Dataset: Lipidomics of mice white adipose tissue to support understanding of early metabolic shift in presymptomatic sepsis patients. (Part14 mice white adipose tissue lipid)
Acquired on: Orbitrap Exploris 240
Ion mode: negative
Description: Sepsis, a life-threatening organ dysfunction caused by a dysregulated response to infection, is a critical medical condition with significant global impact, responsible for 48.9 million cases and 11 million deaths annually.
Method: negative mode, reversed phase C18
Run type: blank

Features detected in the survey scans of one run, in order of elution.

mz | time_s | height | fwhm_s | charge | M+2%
508.817 | 9 | 3.7e4 | 14 | - | -
240.855 | 11 | 2.2e4 | 8 | - | -
625.803 | 14 | 2.4e4 | 6 | - | -
392.869 | 14 | 2.3e4 | 8 | - | -
453.859 | 15 | 2.2e4 | 5 | - | -
304.871 | 16 | 2.2e4 | 10 | - | -
634.761 | 18 | 2.5e4 | 19 | - | -
443.831 | 18 | 2.2e4 | 10 | - | -
603.810 | 19 | 2.4e4 | 22 | - | -
315.965 | 22 | 3.5e4 | 11 | - | -
278.738 | 22 | 2.2e4 | 12 | - | -
466.817 | 22 | 2.2e4 | 12 | - | -
440.909 | 22 | 2.4e4 | 17 | - | -
671.797 | 22 | 2.2e4 | 9 | - | -
391.887 | 23 | 2.6e4 | 15 | - | -
458.861 | 24 | 2.7e4 | 16 | - | -
650.790 | 24 | 2.2e4 | 17 | - | -
465.247 | 25 | 2.4e4 | 18 | - | -
306.909 | 27 | 2.6e4 | 22 | - | -
279.895 | 27 | 2.3e4 | 24 | - | -
385.892 | 27 | 2.5e4 | 7 | - | -
453.842 | 27 | 2.4e4 | 5 | - | -
253.960 | 29 | 2.3e4 | 11 | - | -
276.779 | 32 | 4.9e4 | 4 | - | -
280.774 | 32 | 3.2e4 | 5 | - | -
222.842 | 33 | 5.0e4 | 3 | - | -
240.856 | 33 | 4.8e4 | 2 | - | -
240.872 | 33 | 3.6e4 | 3 | - | -
412.852 | 33 | 2.7e4 | 3 | - | -
593.123 | 33 | 2.2e4 | 13 | - | -
247.810 | 33 | 2.9e4 | 6 | - | -
599.871 | 34 | 3.9e4 | 3 | - | -
292.891 | 34 | 3.9e4 | 3 | - | -
673.832 | 34 | 3.7e4 | 3 | - | -
370.886 | 34 | 3.3e4 | 3 | - | -
702.810 | 34 | 3.3e4 | 7 | - | -
299.919 | 34 | 3.0e4 | 6 | - | -
531.883 | 34 | 2.7e4 | 3 | - | -
640.838 | 35 | 5.4e4 | 4 | - | -
776.815 | 35 | 5.0e4 | 3 | - | -
600.854 | 35 | 4.9e4 | 2 | - | -
792.796 | 35 | 4.9e4 | 3 | - | -
848.812 | 35 | 4.8e4 | 3 | - | -
503.881 | 35 | 4.6e4 | 3 | - | -
724.807 | 35 | 4.5e4 | 3 | - | -
643.851 | 35 | 4.3e4 | 3 | - | -
201.849 | 35 | 4.2e4 | 7 | - | -
430.928 | 35 | 4.2e4 | 4 | - | -
308.916 | 35 | 4.2e4 | 3 | - | -
860.784 | 35 | 4.2e4 | 3 | - | -
498.916 | 35 | 4.1e4 | 3 | - | -
458.879 | 35 | 4.0e4 | 3 | - | -
240.929 | 35 | 3.8e4 | 3 | - | -
435.894 | 35 | 3.6e4 | 3 | - | -
507.876 | 35 | 3.4e4 | 3 | - | -
401.925 | 35 | 3.3e4 | 3 | - | -
329.085 | 35 | 2.7e4 | 8 | - | -
327.921 | 35 | 2.3e4 | 13 | - | -
406.880 | 35 | 2.3e4 | 3 | - | -
854.773 | 35 | 2.3e4 | 4 | - | -
530.866 | 35 | 5.0e4 | 4 | - | -
462.878 | 35 | 5.0e4 | 4 | - | -
402.884 | 35 | 4.5e4 | 7 | - | -
322.905 | 35 | 4.4e4 | 4 | - | -
439.888 | 35 | 4.2e4 | 5 | - | -
328.904 | 35 | 4.1e4 | 5 | - | -
465.876 | 35 | 3.4e4 | 4 | - | -
228.966 | 35 | 3.4e4 | 3 | - | -
601.852 | 35 | 3.3e4 | 3 | - | -
436.877 | 35 | 3.2e4 | 6 | - | -
532.866 | 35 | 3.1e4 | 3 | - | -
464.878 | 35 | 2.8e4 | 3 | - | -
390.891 | 35 | 2.7e4 | 3 | - | -
631.820 | 35 | 2.5e4 | 9 | - | -
379.156 | 35 | 2.4e4 | 8 | - | -
864.786 | 35 | 2.3e4 | 4 | - | -
563.833 | 35 | 2.3e4 | 7 | - | -
261.914 | 36 | 5.3e4 | 6 | - | -
204.018 | 36 | 4.8e4 | 2 | - | -
728.812 | 36 | 4.3e4 | 6 | - | -
312.982 | 36 | 3.7e4 | 4 | - | -
628.873 | 36 | 3.7e4 | 4 | - | -
595.833 | 36 | 3.0e4 | 3 | - | -
634.823 | 36 | 2.9e4 | 8 | - | -
492.899 | 36 | 2.9e4 | 7 | - | -
796.800 | 36 | 2.7e4 | 4 | - | -
404.882 | 36 | 2.7e4 | 5 | - | -
660.824 | 37 | 5.4e4 | 5 | - | -
248.981 | 37 | 5.2e4 | 3 | - | -
387.860 | 37 | 3.7e4 | 7 | - | -
774.808 | 37 | 3.5e4 | 9 | - | -
560.886 | 37 | 3.3e4 | 7 | - | -
594.836 | 37 | 2.5e4 | 7 | - | -
247.984 | 37 | 2.4e4 | 3 | - | -
257.139 | 37 | 2.4e4 | 3 | - | -
384.875 | 37 | 2.4e4 | 9 | - | -
302.985 | 37 | 2.3e4 | 5 | - | -
297.134 | 37 | 2.2e4 | 3 | - | -
459.859 | 37 | 4.9e4 | 8 | - | -
706.821 | 37 | 4.8e4 | 11 | - | -
220.986 | 37 | 4.3e4 | 4 | - | -
527.847 | 37 | 4.3e4 | 7 | - | -
301.914 | 37 | 4.2e4 | 3 | - | -
319.873 | 37 | 3.8e4 | 7 | - | -
427.858 | 37 | 3.1e4 | 13 | - | -
526.848 | 37 | 3.0e4 | 11 | - | -
842.795 | 37 | 2.7e4 | 5 | - | -
219.990 | 37 | 2.7e4 | 5 | - | -
498.848 | 37 | 2.6e4 | 7 | - | -
301.006 | 37 | 2.5e4 | 3 | - | -
254.976 | 37 | 2.5e4 | 6 | - | -
300.902 | 37 | 2.4e4 | 10 | - | -
243.947 | 37 | 2.3e4 | 4 | - | -
424.911 | 38 | 5.3e4 | 7 | - | -
212.882 | 38 | 4.6e4 | 10 | - | -
656.807 | 38 | 3.2e4 | 5 | - | -
625.804 | 38 | 2.8e4 | 7 | - | -
657.806 | 38 | 2.8e4 | 6 | - | -
722.795 | 38 | 2.7e4 | 7 | - | -
201.113 | 39 | 5.4e4 | 3 | - | -
391.872 | 39 | 4.3e4 | 15 | - | -
331.924 | 39 | 3.6e4 | 3 | - | -
405.925 | 39 | 3.5e4 | 4 | - | -
224.028 | 39 | 2.8e4 | 4 | - | -
415.954 | 39 | 2.4e4 | 3 | - | -
251.885 | 39 | 2.3e4 | 5 | - | -
291.903 | 39 | 5.1e4 | 3 | - | -
385.961 | 39 | 4.9e4 | 4 | - | -
377.929 | 39 | 4.0e4 | 3 | - | -
367.901 | 39 | 3.7e4 | 3 | - | -
315.853 | 39 | 2.3e4 | 6 | - | -
433.007 | 40 | 3.0e4 | 5 | - | -
451.931 | 40 | 2.5e4 | 3 | - | -
589.818 | 41 | 3.2e4 | 16 | - | -
246.852 | 41 | 2.8e4 | 5 | - | -
224.803 | 41 | 2.5e4 | 8 | - | -
386.982 | 41 | 2.3e4 | 6 | - | -
453.842 | 41 | 4.3e4 | 35 | - | -
560.818 | 41 | 2.9e4 | 5 | - | -
706.755 | 41 | 2.9e4 | 6 | - | -
272.959 | 41 | 2.9e4 | 13 | - | -
420.841 | 41 | 2.8e4 | 7 | - | -
214.783 | 41 | 2.6e4 | 6 | - | -
281.950 | 41 | 2.2e4 | 10 | - | -
461.019 | 42 | 4.8e4 | 4 | - | -
479.944 | 42 | 4.2e4 | 3 | 1 | 78
768.791 | 42 | 3.6e4 | 7 | - | -
401.034 | 42 | 3.0e4 | 5 | - | -
373.045 | 43 | 4.6e4 | 4 | - | -
489.973 | 43 | 3.9e4 | 3 | - | -
227.129 | 43 | 3.5e4 | 3 | - | -
507.026 | 43 | 3.2e4 | 3 | - | -
324.758 | 43 | 2.6e4 | 5 | - | -
716.777 | 43 | 2.8e4 | 5 | - | -
784.765 | 43 | 2.2e4 | 5 | - | -
439.923 | 44 | 4.8e4 | 4 | - | -
508.800 | 44 | 3.8e4 | 8 | - | -
441.920 | 44 | 3.4e4 | 3 | - | -
521.830 | 44 | 3.3e4 | 25 | - | -
297.878 | 44 | 2.5e4 | 9 | - | -
628.808 | 44 | 2.4e4 | 8 | - | -
451.969 | 45 | 4.5e4 | 3 | - | -
588.819 | 45 | 4.0e4 | 37 | - | -
441.940 | 45 | 3.8e4 | 3 | - | -
289.938 | 45 | 3.6e4 | 17 | - | -
253.960 | 45 | 2.7e4 | 8 | - | -
329.828 | 45 | 2.2e4 | 7 | - | -
279.895 | 45 | 5.1e4 | 22 | - | -
520.832 | 45 | 4.9e4 | 74 | - | -
390.873 | 45 | 4.8e4 | 21 | - | -
400.972 | 45 | 4.1e4 | 3 | - | -
371.040 | 45 | 4.1e4 | 3 | - | -
446.846 | 45 | 3.8e4 | 8 | - | -
207.918 | 45 | 3.3e4 | 8 | - | -
339.857 | 45 | 2.9e4 | 7 | - | -
223.899 | 45 | 2.6e4 | 9 | - | -
260.932 | 45 | 2.5e4 | 7 | - | -
535.038 | 46 | 4.0e4 | 6 | - | -
553.963 | 46 | 3.7e4 | 4 | - | -
318.937 | 46 | 2.9e4 | 16 | - | -
222.028 | 46 | 2.7e4 | 66 | - | -
616.840 | 46 | 2.7e4 | 8 | - | -
307.907 | 46 | 2.6e4 | 10 | - | -
458.861 | 47 | 5.2e4 | 13 | - | -
554.869 | 47 | 3.8e4 | 14 | - | -
283.191 | 47 | 3.7e4 | 11 | - | -
241.883 | 47 | 2.7e4 | 5 | - | -
305.927 | 47 | 3.4e4 | 21 | - | -
319.762 | 47 | 3.2e4 | 23 | - | -
307.936 | 47 | 3.0e4 | 12 | - | -
224.803 | 47 | 2.6e4 | 9 | - | -
284.950 | 47 | 2.2e4 | 11 | - | -
361.090 | 48 | 5.0e4 | 3 | - | -
257.176 | 48 | 4.3e4 | 4 | - | -
491.122 | 48 | 3.7e4 | 4 | - | -
298.156 | 48 | 3.5e4 | 8 | - | -
513.941 | 48 | 3.6e4 | 3 | - | -
275.906 | 48 | 3.2e4 | 25 | - | -
490.993 | 48 | 2.6e4 | 4 | - | -
276.881 | 48 | 2.2e4 | 7 | - | -
419.959 | 49 | 4.4e4 | 3 | - | -
311.223 | 49 | 3.4e4 | 10 | - | -
515.938 | 49 | 3.0e4 | 3 | - | -
510.803 | 49 | 2.2e4 | 11 | - | -
239.067 | 50 | 3.3e4 | 3 | - | -
580.803 | 50 | 2.3e4 | 5 | - | -
313.239 | 50 | 2.3e4 | 6 | - | -
573.790 | 51 | 2.2e4 | 10 | - | -
430.860 | 52 | 3.6e4 | 16 | - | -
706.756 | 52 | 2.8e4 | 23 | - | -
548.852 | 52 | 2.7e4 | 10 | - | -
271.192 | 52 | 2.6e4 | 3 | - | -
700.804 | 52 | 4.5e4 | 70 | - | -
452.844 | 52 | 4.5e4 | 38 | - | -
296.882 | 52 | 4.5e4 | 3 | - | -
460.949 | 52 | 4.2e4 | 3 | - | -
290.934 | 52 | 4.1e4 | 20 | - | -
716.779 | 52 | 3.1e4 | 14 | - | -
259.765 | 52 | 2.9e4 | 9 | - | -
474.991 | 52 | 2.9e4 | 3 | - | -
315.852 | 52 | 2.6e4 | 16 | - | -
218.817 | 52 | 2.3e4 | 11 | - | -
306.919 | 52 | 2.2e4 | 9 | - | -
473.055 | 53 | 5.2e4 | 3 | - | -
525.988 | 53 | 4.7e4 | 3 | - | -
515.959 | 53 | 4.4e4 | 3 | - | -
497.035 | 53 | 4.2e4 | 3 | - | -
312.856 | 53 | 3.8e4 | 19 | - | -
361.889 | 53 | 3.1e4 | 13 | - | -
379.936 | 53 | 2.3e4 | 12 | - | -
353.200 | 54 | 5.0e4 | 4 | - | -
501.859 | 54 | 3.0e4 | 9 | - | -
299.026 | 54 | 2.9e4 | 11 | - | -
320.849 | 54 | 2.7e4 | 15 | - | -
616.840 | 54 | 2.7e4 | 12 | - | -
295.043 | 54 | 4.1e4 | 28 | - | -
557.816 | 54 | 3.5e4 | 23 | - | -
308.935 | 54 | 3.0e4 | 13 | - | -
267.848 | 54 | 2.8e4 | 13 | - | -
410.898 | 54 | 2.7e4 | 13 | - | -
516.025 | 55 | 5.4e4 | 7 | - | -
505.996 | 55 | 5.4e4 | 6 | - | -
378.858 | 56 | 4.9e4 | 37 | - | -
487.071 | 56 | 4.2e4 | 7 | - | -
280.941 | 56 | 2.4e4 | 15 | - | -
304.871 | 56 | 2.2e4 | 8 | - | -
638.761 | 56 | 3.9e4 | 13 | - | -
233.915 | 56 | 2.5e4 | 5 | - | -
597.989 | 57 | 2.9e4 | 3 | - | -
587.960 | 57 | 2.9e4 | 3 | - | -
213.873 | 57 | 2.9e4 | 14 | - | -
465.247 | 57 | 2.7e4 | 23 | - | -
265.887 | 57 | 2.7e4 | 12 | - | -
336.930 | 57 | 2.3e4 | 9 | - | -
579.064 | 58 | 4.6e4 | 3 | - | -
687.773 | 58 | 2.7e4 | 7 | - | -
459.859 | 58 | 2.4e4 | 13 | - | -
514.164 | 58 | 2.8e4 | 16 | - | -
495.843 | 59 | 3.5e4 | 16 | - | -
291.884 | 59 | 3.3e4 | 21 | - | -
768.791 | 60 | 3.4e4 | 17 | - | -
238.858 | 60 | 2.5e4 | 4 | - | -
564.829 | 60 | 4.7e4 | 56 | - | -
324.757 | 60 | 3.1e4 | 29 | - | -
305.917 | 61 | 5.4e4 | 47 | - | -
301.863 | 61 | 2.4e4 | 18 | - | -
580.802 | 62 | 2.7e4 | 13 | - | -
618.786 | 62 | 3.0e4 | 32 | - | -
576.803 | 63 | 3.8e4 | 14 | - | -
440.813 | 63 | 3.2e4 | 23 | - | -
508.817 | 63 | 2.8e4 | 12 | - | -
344.864 | 63 | 2.4e4 | 23 | - | -
549.936 | 64 | 5.4e4 | 3 | - | -
342.051 | 64 | 5.1e4 | 101 | - | -
573.970 | 64 | 3.8e4 | 3 | - | -
509.936 | 64 | 3.5e4 | 5 | - | -
373.045 | 64 | 3.4e4 | 9 | - | -
277.184 | 64 | 2.8e4 | 21 | - | -
297.878 | 64 | 2.8e4 | 22 | - | -
362.934 | 64 | 2.3e4 | 16 | - | -
230.874 | 64 | 2.2e4 | 13 | - | -
582.004 | 64 | 5.0e4 | 3 | - | -
547.939 | 64 | 4.8e4 | 3 | - | -
571.054 | 64 | 4.5e4 | 3 | - | -
600.007 | 64 | 4.5e4 | 3 | - | -
497.910 | 64 | 4.4e4 | 3 | - | -
551.799 | 64 | 4.4e4 | 38 | - | -
324.882 | 64 | 3.7e4 | 31 | - | -
273.881 | 64 | 3.5e4 | 7 | - | -
306.909 | 64 | 3.2e4 | 13 | - | -
304.903 | 64 | 2.7e4 | 7 | - | -
253.960 | 64 | 2.6e4 | 13 | - | -
324.942 | 64 | 2.5e4 | 37 | - | -
214.880 | 64 | 2.5e4 | 28 | - | -
650.789 | 64 | 2.5e4 | 4 | - | -
328.880 | 65 | 3.7e4 | 13 | - | -
337.205 | 65 | 3.2e4 | 5 | - | -
276.896 | 65 | 3.0e4 | 28 | - | -
212.929 | 65 | 2.8e4 | 13 | - | -
405.863 | 65 | 2.2e4 | 18 | - | -
580.014 | 66 | 4.3e4 | 3 | - | -
513.169 | 66 | 2.9e4 | 36 | - | -
320.848 | 66 | 2.7e4 | 14 | - | -
716.777 | 66 | 2.6e4 | 19 | - | -
590.044 | 66 | 4.1e4 | 3 | - | -
322.846 | 66 | 2.3e4 | 7 | - | -
505.802 | 67 | 4.9e4 | 53 | - | -
319.762 | 67 | 2.2e4 | 8 | - | -
257.955 | 68 | 4.4e4 | 35 | - | -
293.884 | 68 | 2.9e4 | 4 | - | -
768.791 | 68 | 2.5e4 | 15 | - | -
536.804 | 68 | 2.2e4 | 16 | - | -
616.840 | 69 | 2.4e4 | 18 | - | -
446.846 | 70 | 3.8e4 | 29 | - | -
225.798 | 70 | 2.4e4 | 16 | - | -
279.857 | 71 | 4.0e4 | 4 | - | -
551.051 | 71 | 3.6e4 | 3 | - | -
508.800 | 71 | 2.6e4 | 9 | - | -
580.015 | 72 | 3.3e4 | 5 | - | -
590.043 | 73 | 3.3e4 | 3 | - | -
573.790 | 73 | 3.1e4 | 52 | - | -
447.972 | 73 | 2.5e4 | 7 | - | -
304.870 | 74 | 2.7e4 | 9 | - | -
391.872 | 75 | 2.7e4 | 13 | - | -
566.774 | 75 | 2.4e4 | 13 | - | -
369.207 | 75 | 5.2e4 | 4 | - | -
204.957 | 75 | 3.2e4 | 49 | - | -
653.084 | 75 | 2.9e4 | 3 | - | -
326.755 | 76 | 3.6e4 | 40 | - | -
336.931 | 76 | 3.0e4 | 17 | - | -
330.877 | 76 | 2.6e4 | 14 | - | -
309.174 | 76 | 2.5e4 | 14 | - | -
460.875 | 76 | 2.4e4 | 23 | - | -
342.008 | 76 | 2.3e4 | 7 | - | -
299.905 | 76 | 2.3e4 | 7 | - | -
493.112 | 77 | 3.1e4 | 3 | - | -
338.859 | 78 | 2.3e4 | 4 | - | -
498.848 | 78 | 2.2e4 | 7 | - | -
223.899 | 79 | 3.2e4 | 14 | - | -
281.950 | 79 | 3.0e4 | 36 | - | -
680.756 | 79 | 2.3e4 | 9 | - | -
238.858 | 79 | 2.2e4 | 35 | - | -
496.103 | 79 | 2.5e4 | 18 | - | -
534.804 | 79 | 2.3e4 | 12 | - | -
706.757 | 80 | 3.1e4 | 7 | - | -
299.259 | 80 | 2.4e4 | 5 | - | -
272.959 | 80 | 2.2e4 | 8 | - | -
523.989 | 81 | 3.5e4 | 4 | - | -
521.991 | 81 | 4.8e4 | 9 | - | -
258.952 | 81 | 3.0e4 | 51 | - | -
250.847 | 81 | 2.9e4 | 40 | - | -
284.950 | 83 | 3.1e4 | 81 | - | -
532.019 | 83 | 2.6e4 | 5 | - | -
591.986 | 83 | 4.9e4 | 2 | - | -
573.926 | 83 | 4.7e4 | 3 | - | -
571.929 | 83 | 3.5e4 | 5 | - | -
319.762 | 83 | 2.5e4 | 12 | - | -
246.965 | 84 | 5.1e4 | 45 | - | -
508.800 | 84 | 4.1e4 | 17 | - | -
280.941 | 84 | 2.8e4 | 13 | - | -
224.803 | 84 | 2.3e4 | 33 | - | -
248.849 | 85 | 5.2e4 | 5 | - | -
608.987 | 85 | 5.0e4 | 4 | - | -
656.023 | 85 | 4.7e4 | 4 | - | -
328.753 | 85 | 3.1e4 | 52 | - | -
291.200 | 85 | 2.6e4 | 69 | - | -
227.493 | 85 | 2.3e4 | 12 | - | -
225.002 | 85 | 2.2e4 | 28 | - | -
621.092 | 85 | 5.4e4 | 3 | - | -
645.073 | 85 | 5.0e4 | 4 | - | -
246.852 | 85 | 4.8e4 | 11 | - | -
583.986 | 85 | 4.4e4 | 3 | - | -
647.989 | 85 | 4.1e4 | 5 | - | -
635.759 | 85 | 4.1e4 | 36 | - | -
625.953 | 85 | 3.5e4 | 3 | - | -
646.993 | 85 | 3.0e4 | 3 | - | -
706.821 | 85 | 2.6e4 | 15 | - | -
663.997 | 86 | 3.7e4 | 3 | - | -
666.060 | 86 | 3.2e4 | 16 | - | -
507.801 | 86 | 3.0e4 | 22 | - | -
204.980 | 86 | 2.7e4 | 7 | - | -
410.898 | 86 | 2.7e4 | 30 | - | -
281.854 | 86 | 2.4e4 | 28 | - | -
424.911 | 87 | 3.0e4 | 9 | - | -
207.919 | 87 | 2.9e4 | 59 | - | -
680.415 | 87 | 3.9e4 | 3 | - | -
687.774 | 87 | 3.9e4 | 25 | - | -
654.034 | 87 | 3.4e4 | 10 | - | -
214.880 | 87 | 2.5e4 | 31 | - | -
465.247 | 87 | 2.5e4 | 23 | - | -
635.109 | 87 | 2.5e4 | 4 | - | -
211.949 | 88 | 4.0e4 | 50 | - | -
473.852 | 88 | 3.4e4 | 23 | - | -
430.860 | 88 | 3.2e4 | 26 | - | -
331.979 | 88 | 2.5e4 | 17 | - | -
214.783 | 89 | 3.5e4 | 26 | - | -
496.103 | 89 | 2.7e4 | 9 | - | -
553.325 | 89 | 2.5e4 | 3 | - | -
615.296 | 89 | 2.3e4 | 3 | - | -
212.929 | 89 | 2.6e4 | 6 | - | -
